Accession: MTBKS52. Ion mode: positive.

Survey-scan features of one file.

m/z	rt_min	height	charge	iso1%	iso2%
183.958	14.00	1.0e1	-	-	-
101.508	14.00	9.5e0	-	-	-
590.567	14.00	8.9e0	-	-	-
100.957	14.00	1.5e1	-	-	-
576.539	14.00	1.5e1	-	-	-
570.434	14.01	8.1e0	-	-	-
184.980	14.02	5.7e1	-	-	-
614.465	14.03	8.1e0	-	-	-
245.875	14.04	2.6e1	-	-	-
663.439	14.04	1.7e1	-	-	-
313.906	14.04	1.2e1	-	-	-
602.553	14.04	9.1e0	-	-	-
145.956	14.05	3.0e1	-	-	-
466.433	14.05	1.6e1	-	-	-
426.398	14.05	9.1e0	-	-	-
115.963	14.05	3.1e1	-	-	-
100.010	14.06	1.9e1	-	-	-
113.961	14.06	1.6e1	-	-	-
286.897	14.07	9.1e0	-	-	-
167.982	14.07	7.4e0	-	-	-
223.985	14.08	2.6e1	-	-	-
245.879	14.08	1.9e1	-	-	-
538.520	14.09	1.6e1	-	-	-
564.542	14.09	1.4e1	1	36	-
550.520	14.09	1.4e1	-	-	-
630.581	14.09	1.1e1	-	-	-
138.975	14.10	1.7e1	-	-	-
606.584	14.10	1.2e1	-	-	-
580.566	14.11	1.9e1	-	-	-
101.503	14.11	1.6e1	-	-	-
620.616	14.11	1.4e1	-	-	-
156.990	14.11	1.2e1	-	-	-
182.960	14.11	4.0e1	-	-	-
100.011	14.11	1.9e1	-	-	-
524.498	14.11	1.3e1	-	-	-
482.455	14.11	1.0e1	-	-	-
637.656	14.11	1.0e1	-	-	-
178.989	14.12	1.2e1	-	-	-
355.264	14.12	1.1e1	-	-	-
662.650	14.13	1.0e1	-	-	-
